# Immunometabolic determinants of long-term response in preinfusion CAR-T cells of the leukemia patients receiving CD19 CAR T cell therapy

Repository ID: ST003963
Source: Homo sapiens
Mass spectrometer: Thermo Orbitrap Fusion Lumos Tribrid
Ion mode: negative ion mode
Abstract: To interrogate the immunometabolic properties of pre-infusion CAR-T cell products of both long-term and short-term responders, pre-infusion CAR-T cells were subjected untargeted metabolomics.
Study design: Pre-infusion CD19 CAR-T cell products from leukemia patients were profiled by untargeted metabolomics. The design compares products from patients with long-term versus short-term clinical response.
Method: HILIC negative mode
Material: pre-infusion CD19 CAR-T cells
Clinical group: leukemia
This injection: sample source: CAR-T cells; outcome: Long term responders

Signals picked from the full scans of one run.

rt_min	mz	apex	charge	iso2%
8.76	374.847	8.4e4	-	-
8.76	256.918	7.1e4	-	-
8.76	454.839	6.2e4	-	-
8.76	338.916	5.9e4	-	-
8.76	191.010	3.7e4	-	-
8.76	556.787	3.4e4	-	-
8.77	202.103	2.8e5	-	-
8.77	202.474	2.2e5	-	-
8.77	210.962	1.8e5	-	-
8.77	202.052	1.7e5	-	-
8.77	201.352	1.5e5	-	-
8.77	202.810	1.4e5	-	-
8.77	201.071	1.2e5	-	-
8.77	201.682	1.2e5	-	-
8.77	335.880	1.0e5	-	-
8.77	89.814	8.4e4	-	-
8.77	159.965	6.9e4	-	-
8.77	336.876	6.2e4	-	-
8.77	156.936	6.2e4	-	-
8.77	316.910	5.6e4	-	-
8.77	238.900	5.4e4	-	-
8.77	392.858	5.2e4	-	-
8.77	79.957	4.9e4	-	-
8.77	195.993	4.8e4	-	-
8.77	561.735	4.4e4	-	-
8.77	266.967	4.0e4	-	-
8.77	330.880	4.0e4	-	-
8.77	132.946	3.8e4	-	-
8.77	300.932	3.2e4	-	-
8.77	78.953	2.8e4	-	-
8.77	133.002	2.8e4	-	-
8.78	100.004	1.4e5	-	-
8.78	296.895	1.4e5	-	-
8.78	91.030	1.4e5	-	-
8.78	178.293	1.1e5	-	-
8.78	88.988	9.4e4	-	-
8.79	116.983	3.2e4	-	-
8.80	610.801	2.5e5	-	-
8.80	474.813	1.6e5	-	-
8.80	298.858	1.4e5	-	-
8.80	80.963	1.3e5	-	-
8.80	404.054	8.2e4	-	-
8.80	554.780	7.8e4	-	-
8.80	376.927	7.0e4	-	-
8.80	237.902	6.5e4	-	-
8.80	376.836	6.5e4	-	-
8.80	97.974	6.1e4	-	-
8.80	652.757	6.1e4	-	-
8.80	272.089	5.9e4	-	-
8.80	454.814	4.4e4	-	-
8.80	572.790	3.1e4	-	-
8.80	534.781	3.1e4	-	-
8.80	95.962	2.9e4	-	-
8.80	202.932	2.7e4	-	-
8.81	326.989	9.1e4	-	-
8.81	488.878	6.6e4	-	-
8.81	608.837	5.7e4	-	-
8.81	186.965	4.2e4	-	-
8.81	280.848	3.8e4	-	-
8.81	526.825	3.4e4	-	-
8.81	280.947	2.7e4	-	-
8.81	634.747	2.7e4	-	-
8.82	196.895	2.9e5	-	-
8.82	197.895	3.8e4	-	-
8.82	415.846	1.7e5	-	-
8.82	96.975	1.3e5	1	-
8.82	194.955	1.0e5	-	-
8.82	416.850	8.1e4	-	-
8.82	416.844	7.8e4	-	-
8.82	194.960	7.5e4	-	-
8.82	632.783	6.9e4	-	-
8.82	260.939	6.5e4	-	-
8.82	414.887	5.0e4	-	-
8.82	398.886	5.0e4	-	-
8.82	202.035	4.8e4	-	-
8.82	176.949	4.1e4	-	-
8.82	418.883	3.8e4	-	-
8.82	456.803	2.9e4	-	-
8.82	395.846	2.9e4	-	-
8.82	474.904	2.8e4	-	-
8.82	338.851	2.6e4	-	-
8.84	96.973	2.7e5	1	-
8.84	78.961	2.4e5	-	-
8.84	131.035	5.7e4	-	-
8.84	348.843	4.5e4	-	-
8.85	510.859	1.7e5	-	-
8.85	534.805	1.6e5	-	-
8.85	446.820	9.0e4	-	-
8.85	178.292	8.7e4	-	-
8.85	96.976	7.3e4	-	-
8.85	202.027	4.0e4	-	-
8.85	279.950	3.6e4	-	-
8.85	448.816	2.9e4	-	-
8.86	98.974	2.4e5	-	-
8.86	214.996	5.6e4	-	-
8.86	96.977	4.0e4	-	-
8.87	241.012	1.0e5	-	-
8.87	338.989	3.8e4	-	-
8.88	114.028	3.0e5	-	-
8.88	316.967	1.5e5	1	-
